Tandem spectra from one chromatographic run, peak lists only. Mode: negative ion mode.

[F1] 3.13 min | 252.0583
# 质荷比 | 相对强度
82.042 | 999
178.027 | 500
179.924 | 500
179.941 | 500
197.952 | 500
198.948 | 999
198.956 | 500

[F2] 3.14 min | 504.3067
# 质荷比 | 相对强度
168.052 | 137
214.039 | 68
224.066 | 137
227.186 | 68
227.196 | 137
255.229 | 342
267.227 | 137
267.243 | 137
279.234 | 999
280.233 | 137
283.249 | 68
307.268 | 342
403.252 | 68
430.136 | 68
480.322 | 205
492.320 | 137
492.344 | 342
504.311 | 273

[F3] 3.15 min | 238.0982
# 质荷比 | 相对强度
43.020 | 500
79.961 | 999
92.051 | 500
116.930 | 999
141.929 | 500
176.889 | 500

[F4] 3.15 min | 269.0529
# 质荷比 | 相对强度
76.971 | 250
83.048 | 250
92.926 | 999
94.926 | 749
153.098 | 500
185.087 | 250
189.017 | 250
189.028 | 500
197.078 | 250
233.024 | 500

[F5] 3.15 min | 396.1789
# 质荷比 | 相对强度
71.048 | 200
98.054 | 200
98.062 | 599
141.063 | 200
148.046 | 999
171.101 | 799
172.038 | 200
181.102 | 400
187.086 | 400
211.087 | 200
224.064 | 400
229.098 | 599
231.080 | 200
231.091 | 200
235.092 | 200
273.090 | 200
277.101 | 200

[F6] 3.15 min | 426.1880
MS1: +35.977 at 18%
# 质荷比 | 相对强度
122.984 | 333
125.097 | 999
140.968 | 333
169.083 | 666
171.099 | 666
195.978 | 333
201.104 | 333
201.116 | 666
227.063 | 333
231.121 | 333
246.978 | 333
262.086 | 333
301.976 | 333
390.130 | 333
426.188 | 333

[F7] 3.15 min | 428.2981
# 质荷比 | 相对强度
98.020 | 500
110.057 | 500
125.095 | 999
169.089 | 500
195.976 | 500
198.954 | 500
201.110 | 500
241.126 | 500
294.246 | 500
324.248 | 500
366.293 | 500
390.135 | 500

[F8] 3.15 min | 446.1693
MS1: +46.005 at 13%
# 质荷比 | 相对强度
152.992 | 250
171.095 | 999
366.282 | 250
396.173 | 500

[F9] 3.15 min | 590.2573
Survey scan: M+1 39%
# 质荷比 | 相对强度
94.919 | 118
96.924 | 59
242.076 | 59
253.211 | 59
255.234 | 563
256.232 | 59
297.972 | 59
335.296 | 59
412.971 | 59
478.294 | 59
480.312 | 999
481.295 | 59
482.298 | 118
482.307 | 177
501.122 | 59
552.225 | 59

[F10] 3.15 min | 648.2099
# 质荷比 | 相对强度
94.923 | 799
152.882 | 200
480.312 | 999
482.279 | 200
590.199 | 200
612.179 | 200

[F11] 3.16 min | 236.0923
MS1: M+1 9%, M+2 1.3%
# 质荷比 | 相对强度
44.017 | 63
72.011 | 38
73.033 | 63
88.044 | 999
91.057 | 487
103.060 | 183
118.074 | 38
147.055 | 99
164.076 | 129

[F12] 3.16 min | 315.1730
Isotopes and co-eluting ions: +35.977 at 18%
# 质荷比 | 相对强度
92.050 | 333
123.050 | 333
130.085 | 999
135.040 | 333
142.086 | 666
151.034 | 333
227.076 | 666
232.134 | 333
255.229 | 333
258.924 | 333
294.126 | 666

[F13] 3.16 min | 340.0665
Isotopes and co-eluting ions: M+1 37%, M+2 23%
# 质荷比 | 相对强度
74.023 | 146
92.929 | 439
94.977 | 146
120.979 | 439
147.997 | 146
192.008 | 146
207.009 | 999
208.017 | 146
224.953 | 146
266.072 | 146
278.052 | 146
304.048 | 292
304.057 | 146
322.053 | 292

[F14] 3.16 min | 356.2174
# 质荷比 | 相对强度
43.000 | 200
46.996 | 599
70.946 | 400
87.975 | 200
92.924 | 200
122.037 | 200
123.949 | 400
130.087 | 400
140.065 | 200
140.976 | 200
142.970 | 200
148.036 | 400
149.040 | 400
187.084 | 200
207.003 | 200
302.926 | 400
321.083 | 999
321.098 | 400

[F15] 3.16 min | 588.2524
# 质荷比 | 相对强度
92.930 | 180
94.925 | 120
140.973 | 60
224.060 | 60
224.073 | 60
253.215 | 848
254.209 | 60
262.778 | 60
287.970 | 60
324.764 | 60
331.248 | 120
478.291 | 999
479.312 | 120
528.277 | 60
528.303 | 60
552.199 | 60
570.838 | 60

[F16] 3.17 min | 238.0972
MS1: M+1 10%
# 质荷比 | 相对强度
79.955 | 500
116.071 | 500
116.932 | 999
194.902 | 500

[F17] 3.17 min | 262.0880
# 质荷比 | 相对强度
42.000 | 333
114.036 | 999
146.864 | 666

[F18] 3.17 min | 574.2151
# 质荷比 | 相对强度
92.929 | 500
195.984 | 250
241.211 | 749
253.985 | 500
266.793 | 250
291.210 | 500
303.227 | 500
308.242 | 500
352.218 | 250
386.215 | 250
466.300 | 500
466.333 | 999
482.196 | 250
500.271 | 500
538.242 | 500
574.220 | 250

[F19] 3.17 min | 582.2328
# 质荷比 | 相对强度
196.041 | 224
197.950 | 75
214.037 | 75
214.049 | 75
229.202 | 149
253.972 | 75
281.993 | 75
283.228 | 149
283.242 | 149
327.228 | 446
437.270 | 75
466.291 | 75
522.621 | 75
524.267 | 999
536.226 | 75
538.235 | 75
582.224 | 299

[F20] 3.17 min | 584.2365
# 质荷比 | 相对强度
196.032 | 53
272.791 | 53
283.249 | 159
327.228 | 357
328.232 | 53
329.234 | 53
329.264 | 53
387.171 | 53
524.283 | 999
525.255 | 53
526.280 | 212
527.289 | 53
532.267 | 53
582.218 | 106
582.231 | 53

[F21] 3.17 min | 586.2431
# 质荷比 | 相对强度
92.929 | 500
262.791 | 500
283.230 | 250
322.736 | 250
327.207 | 250
327.240 | 500
328.225 | 250
329.239 | 250
329.257 | 749
524.267 | 999
524.287 | 749
525.297 | 250
526.283 | 749
527.277 | 250
553.190 | 250
584.206 | 250
584.247 | 500
584.257 | 250

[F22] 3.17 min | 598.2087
# 质荷比 | 相对强度
92.933 | 250
94.921 | 250
283.245 | 250
327.225 | 500
328.225 | 250
379.173 | 250
438.267 | 250
524.261 | 749
524.283 | 999
526.286 | 749
538.235 | 250
548.260 | 250

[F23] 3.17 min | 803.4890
# 质荷比 | 相对强度
327.238 | 500
524.267 | 999
598.313 | 500

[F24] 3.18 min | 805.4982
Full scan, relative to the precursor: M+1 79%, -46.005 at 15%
# 质荷比 | 相对强度
136.961 | 58
255.232 | 58
283.254 | 58
391.219 | 58
419.251 | 58
599.132 | 58
718.443 | 58
719.460 | 173
747.486 | 115
747.529 | 58
803.463 | 173
803.487 | 115
805.504 | 999

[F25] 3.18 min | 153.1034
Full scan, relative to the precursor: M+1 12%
# 质荷比 | 相对强度
79.960 | 500
94.924 | 999

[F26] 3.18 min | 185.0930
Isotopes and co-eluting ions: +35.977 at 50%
# 质荷比 | 相对强度
96.954 | 999

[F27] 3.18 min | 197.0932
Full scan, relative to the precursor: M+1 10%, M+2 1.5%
# 质荷比 | 相对强度
116.063 | 500
162.844 | 999

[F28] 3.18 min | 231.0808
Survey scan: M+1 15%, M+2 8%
# 质荷比 | 相对强度
42.000 | 52
74.027 | 999
84.076 | 52
84.086 | 129
96.084 | 103
109.041 | 52
125.108 | 52
153.103 | 103
185.089 | 52

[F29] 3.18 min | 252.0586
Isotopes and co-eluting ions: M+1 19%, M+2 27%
# 质荷比 | 相对强度
43.000 | 999
74.023 | 500
79.956 | 999
116.051 | 999

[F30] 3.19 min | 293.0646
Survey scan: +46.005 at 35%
# 质荷比 | 相对强度
96.961 | 500
125.048 | 999
221.150 | 250

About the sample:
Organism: Homo sapiens
MS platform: ABI Sciex 6600 TripleTOF
Run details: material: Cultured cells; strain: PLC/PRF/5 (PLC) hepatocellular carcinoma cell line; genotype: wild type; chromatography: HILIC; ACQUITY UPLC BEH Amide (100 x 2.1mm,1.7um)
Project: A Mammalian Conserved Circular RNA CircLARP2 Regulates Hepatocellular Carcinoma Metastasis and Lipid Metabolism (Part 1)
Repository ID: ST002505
